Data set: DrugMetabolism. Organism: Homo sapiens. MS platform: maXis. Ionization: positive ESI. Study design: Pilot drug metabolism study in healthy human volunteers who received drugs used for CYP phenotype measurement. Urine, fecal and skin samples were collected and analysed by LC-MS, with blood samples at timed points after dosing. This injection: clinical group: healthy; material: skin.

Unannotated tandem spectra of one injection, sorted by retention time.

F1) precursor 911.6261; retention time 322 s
133.0826 [13]
177.1176 [11]
330.1315 [11]
446.3174 [12]
457.3695 [11]
468.2725 [176]
468.3480 [12]
469.2801 [43]
497.3566 [12]
513.3588 [15]
593.3777 [12]
601.3126 [13]
907.5550 [15]
907.6268 [26]
907.6760 [48]
908.5587 [18]
908.6093 [28]
908.6727 [21]
909.4404 [12]
909.5751 [17]
910.0328 [11]
911.6268 [999]

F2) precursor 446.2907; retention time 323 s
83.0805 [35]
146.0576 [47]
148.0363 [83]
164.0679 [25]
176.0314 [188]
194.0434 [999]
195.0462 [87]
246.1501 [33]
262.1446 [144]
263.1477 [31]
290.1384 [69]
308.1484 [909]
309.1539 [120]
310.1548 [22]
384.2941 [37]
446.2916 [89]

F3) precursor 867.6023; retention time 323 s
188.1159 [7]
280.0951 [17]
298.1098 [23]
308.1495 [6]
436.2469 [6]
446.1280 [8]
446.2981 [8]
468.2743 [13]
473.3257 [6]
551.3165 [83]
552.3138 [12]
559.2876 [9]
651.8029 [8]
711.4340 [6]
863.5241 [12]
863.6514 [32]
864.0253 [9]
864.5099 [15]
864.5749 [15]
864.6795 [10]
865.5908 [10]
867.5998 [999]

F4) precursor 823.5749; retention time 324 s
298.1048 [10]
436.2473 [5]
497.3541 [8]
513.3591 [8]
733.9254 [5]
819.4889 [7]
819.5335 [14]
819.6202 [17]
819.6765 [5]
819.7563 [7]
820.5353 [9]
820.5877 [15]
820.9924 [10]
821.5088 [11]
821.5689 [11]
821.6357 [6]
823.5748 [999]

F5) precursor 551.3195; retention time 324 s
93.0641 [16]
133.0798 [11]
137.0901 [11]
157.1239 [11]
186.1201 [12]
259.1594 [11]
261.1130 [13]
279.0750 [12]
285.0054 [11]
297.0703 [20]
349.2097 [11]
414.1208 [12]
449.2772 [13]
450.2556 [17]
451.2648 [30]
477.2469 [44]
495.2240 [15]
495.2569 [15]
548.5872 [11]
549.3062 [188]
549.3779 [50]
551.3192 [999]

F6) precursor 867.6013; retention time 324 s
280.0951 [565]
281.1003 [65]
298.1080 [999]
299.1091 [171]
300.1078 [20]
429.3148 [22]
436.2494 [761]
437.2514 [180]
551.3170 [150]
552.3179 [62]
863.5864 [28]
864.1034 [22]
864.5543 [28]
865.5797 [27]
867.5988 [890]

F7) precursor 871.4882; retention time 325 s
210.0915 [33]
280.0965 [568]
281.0985 [40]
298.1063 [999]
299.1107 [219]
434.3348 [21]
436.2477 [818]
437.2491 [224]
438.2531 [25]
552.3237 [23]
867.5952 [238]
868.6003 [170]
869.6091 [48]

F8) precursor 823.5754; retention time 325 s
166.0872 [12]
168.1004 [11]
177.1107 [12]
221.1348 [12]
280.1040 [12]
304.2299 [11]
366.1559 [11]
381.2370 [11]
503.3684 [11]
507.2754 [13]
568.3895 [12]
662.9699 [11]
807.8938 [12]
819.2032 [15]
819.5288 [19]
819.5887 [38]
819.6693 [13]
820.4847 [42]
820.5888 [36]
821.4749 [25]
821.5706 [32]
823.5740 [999]

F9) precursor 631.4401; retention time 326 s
87.0362 [15]
99.0734 [11]
120.0418 [12]
164.0952 [13]
175.0885 [12]
177.1510 [13]
235.1568 [10]
239.1714 [13]
249.1548 [14]
283.2632 [14]
290.1571 [10]
321.1994 [10]
337.1093 [14]
349.1998 [11]
427.3601 [10]
531.4019 [11]
563.3784 [11]
628.4191 [37]
628.4988 [14]
629.3724 [18]
629.4470 [98]
631.4395 [999]

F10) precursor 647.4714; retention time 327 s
337.1039 [46]
338.1101 [6]
644.4442 [5]
645.4368 [8]
647.4714 [999]

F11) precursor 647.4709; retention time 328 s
79.0579 [7]
117.0866 [9]
175.1330 [9]
177.1101 [5]
217.1083 [6]
337.1028 [68]
338.1039 [11]
627.4877 [5]
644.4371 [5]
645.3837 [6]
645.4246 [8]
645.4844 [11]
647.4702 [999]

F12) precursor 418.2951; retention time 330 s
83.0817 [33]
120.0398 [107]
125.0917 [181]
138.0518 [279]
139.0551 [43]
139.1429 [21]
172.1093 [29]
200.1062 [39]
218.1163 [549]
219.1214 [107]
236.1280 [999]
237.1311 [132]
244.1378 [29]
262.1447 [56]
276.1955 [100]
280.1524 [210]
281.1634 [20]
374.2675 [95]
399.3507 [31]
400.2868 [21]
418.2994 [111]

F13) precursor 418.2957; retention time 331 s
83.0786 [35]
120.0395 [57]
125.0928 [171]
126.0965 [36]
138.0522 [327]
172.1023 [29]
190.1230 [49]
200.1089 [56]
218.1169 [683]
219.1192 [62]
236.1272 [999]
237.1291 [160]
244.1325 [46]
262.1463 [31]
276.1958 [41]
278.1412 [29]
280.1525 [330]
281.1567 [43]
374.2713 [116]
375.2715 [51]
399.3633 [38]
418.2926 [150]

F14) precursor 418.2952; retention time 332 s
97.0594 [24]
120.0400 [71]
125.0932 [112]
138.0516 [179]
139.0562 [25]
190.1194 [42]
200.1014 [36]
218.1165 [606]
219.1238 [78]
226.1221 [27]
236.1265 [999]
237.1313 [132]
244.1304 [48]
261.1341 [34]
262.1386 [36]
276.1987 [35]
280.1524 [300]
281.1525 [26]
374.2704 [204]
405.3543 [23]
416.2910 [25]
418.2904 [82]

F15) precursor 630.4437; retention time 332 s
99.0763 [330]
117.0887 [963]
157.1005 [574]
175.1277 [472]
177.1117 [212]
186.1238 [999]
193.1398 [248]
215.1413 [802]
233.1722 [440]
244.1687 [814]
273.1873 [433]
302.2095 [346]
313.1954 [228]
316.6969 [173]
323.2356 [181]
331.2107 [240]
389.2497 [236]
439.3611 [193]
621.4180 [185]
627.4304 [503]
628.4410 [244]
630.4451 [228]

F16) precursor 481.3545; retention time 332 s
85.0516 [13]
89.0546 [14]
97.0629 [12]
136.9978 [17]
175.1062 [20]
196.1195 [12]
239.1487 [12]
281.2291 [19]
337.2942 [12]
338.2998 [12]
339.2869 [14]
340.3198 [21]
378.3339 [12]
401.2871 [12]
408.2953 [11]
417.0582 [14]
441.3214 [14]
465.3470 [12]
478.3524 [19]
479.2650 [13]
479.3452 [70]
481.3617 [999]

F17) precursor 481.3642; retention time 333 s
123.0410 [11]
135.0431 [13]
146.1006 [24]
149.0960 [14]
180.1739 [11]
183.1910 [11]
193.0858 [12]
206.1093 [13]
208.1565 [11]
222.8616 [15]
305.2789 [18]
344.1692 [11]
353.2482 [11]
356.2209 [12]
385.2192 [15]
442.3335 [13]
464.3898 [14]
467.2506 [12]
478.3674 [28]
478.4047 [11]
479.3451 [83]
481.3636 [999]

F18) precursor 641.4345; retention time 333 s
81.0324 [24]
108.0835 [55]
117.0879 [24]
153.0456 [21]
175.1341 [46]
177.1140 [31]
215.1398 [49]
233.1703 [48]
235.1797 [26]
244.1646 [25]
305.1556 [44]
332.2284 [22]
389.2561 [34]
602.4277 [23]
638.3688 [34]
638.4233 [27]
638.4800 [27]
639.3759 [91]
639.4568 [81]
639.6494 [23]
639.7115 [28]
641.4362 [999]

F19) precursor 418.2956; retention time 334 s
83.0792 [47]
120.0412 [276]
125.0924 [473]
126.0946 [36]
138.0520 [999]
139.0554 [55]
139.1453 [24]
150.0529 [22]
162.0517 [27]
180.0644 [29]
218.1170 [204]
219.1190 [29]
236.1268 [521]
237.1292 [58]
262.1429 [89]
276.1958 [165]
277.1949 [35]
280.1536 [390]
281.1572 [40]
374.2696 [40]
418.2941 [80]

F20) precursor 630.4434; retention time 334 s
81.0244 [296]
99.0754 [182]
101.0906 [172]
115.0694 [272]
117.0868 [592]
157.0977 [254]
175.1296 [524]
186.1227 [999]
214.1342 [191]
215.1443 [319]
244.1641 [326]
291.2159 [263]
317.1790 [175]
389.2509 [298]
425.3770 [235]
447.2947 [210]
505.3289 [259]
621.4135 [235]
627.4067 [247]
627.4495 [198]
628.4771 [149]
630.4426 [175]

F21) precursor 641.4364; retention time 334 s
117.0919 [35]
147.0956 [25]
161.1166 [24]
175.1193 [28]
220.2283 [32]
233.1833 [28]
244.1626 [27]
247.1131 [24]
261.1116 [25]
265.1563 [31]
300.3051 [25]
302.2079 [31]
325.2014 [31]
496.3225 [25]
638.3661 [54]
638.3983 [46]
638.4624 [34]
638.8702 [31]
639.4468 [99]
639.5679 [31]
639.8668 [30]
641.4374 [999]

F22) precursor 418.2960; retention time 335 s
81.0646 [22]
83.0808 [51]
120.0402 [211]
125.0923 [374]
126.0973 [54]
138.0518 [999]
139.0558 [52]
139.1428 [27]
162.0529 [69]
180.0612 [25]
218.1178 [237]
236.1257 [571]
237.1306 [95]
244.1354 [35]
262.1411 [159]
276.1955 [210]
277.2022 [41]
280.1531 [602]
281.1558 [114]
374.2711 [41]
399.3216 [23]
418.2953 [127]

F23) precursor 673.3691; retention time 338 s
133.0854 [44]
176.7904 [57]
188.1082 [45]
199.1144 [64]
256.1645 [59]
286.2805 [52]
337.1070 [44]
351.1535 [50]
379.2171 [59]
393.1920 [42]
407.2058 [182]
409.2900 [42]
437.1391 [44]
555.2103 [57]
617.3093 [82]
657.7772 [45]
670.4570 [999]
670.9551 [677]
671.0956 [65]
671.3571 [52]
671.4561 [402]
673.3674 [758]

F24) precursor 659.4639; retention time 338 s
117.0886 [308]
157.1014 [287]
175.1293 [142]
186.1234 [422]
215.1445 [435]
251.1251 [126]
273.1975 [179]
302.2036 [166]
302.2256 [123]
305.1562 [244]
325.2211 [210]
342.2283 [157]
438.3066 [207]
447.2945 [268]
467.8056 [191]
496.3253 [151]
555.3800 [136]
621.4201 [126]
656.4342 [256]
656.5249 [373]
657.3645 [142]
657.5038 [999]

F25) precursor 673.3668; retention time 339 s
115.0713 [25]
166.1229 [23]
283.2585 [22]
337.1116 [38]
365.1435 [34]
407.2028 [36]
600.2892 [20]
670.4562 [999]
670.6505 [22]
670.7595 [23]
670.9583 [525]
671.0532 [43]
671.4576 [335]
673.3713 [247]

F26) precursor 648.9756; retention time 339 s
87.0397 [42]
99.0760 [97]
108.0816 [210]
115.0709 [45]
117.0864 [351]
118.0904 [57]
137.1029 [115]
157.1188 [46]
166.1262 [116]
175.1317 [213]
176.1375 [40]
233.1750 [119]
234.1815 [37]
262.1918 [48]
291.2167 [97]
337.1040 [999]
338.1075 [77]
350.2586 [45]
367.2666 [39]
645.4412 [45]
646.4156 [38]
647.4642 [42]

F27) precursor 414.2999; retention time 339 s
83.0822 [125]
93.0647 [181]
109.0922 [144]
120.0415 [247]
138.0502 [645]
139.1079 [999]
159.1144 [346]
175.9960 [118]
177.1282 [225]
219.1764 [147]
232.2136 [114]
240.1365 [324]
258.1471 [229]
276.1592 [170]
276.1931 [114]
395.3298 [265]
395.3695 [645]
396.3715 [313]
397.3614 [125]
412.3112 [114]
412.3690 [184]
414.3023 [206]

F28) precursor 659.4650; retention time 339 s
81.0268 [242]
117.0875 [428]
157.1031 [245]
165.0916 [212]
175.1296 [547]
186.1233 [999]
214.1286 [215]
215.1409 [849]
233.1699 [371]
244.1647 [550]
273.1857 [407]
313.2021 [254]
322.2000 [218]
380.2499 [392]
389.2494 [380]
447.2986 [518]
621.4344 [272]
656.0718 [446]
656.4143 [287]
657.4070 [218]
657.4917 [646]
659.4679 [446]

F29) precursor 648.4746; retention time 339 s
99.0767 [146]
108.0809 [231]
115.0696 [188]
117.0871 [546]
137.1017 [401]
157.1169 [69]
166.1252 [219]
175.1336 [297]
195.1503 [81]
204.1510 [147]
233.1716 [170]
234.1765 [44]
291.2159 [126]
337.1050 [999]
338.1050 [135]
349.2616 [80]
407.3016 [55]
425.3083 [90]
483.3342 [51]
645.4467 [110]
645.4964 [124]
646.4514 [68]

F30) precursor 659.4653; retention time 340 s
81.0248 [287]
99.0754 [196]
115.0705 [232]
117.0862 [364]
157.1006 [362]
157.1203 [230]
175.1311 [328]
186.1216 [999]
215.1426 [685]
233.1722 [368]
244.1676 [465]
273.1915 [148]
302.2086 [200]
313.1931 [140]
331.2089 [142]
389.2506 [241]
447.2894 [332]
467.3051 [155]
505.3352 [295]
621.4182 [254]
656.4245 [254]
657.4821 [315]
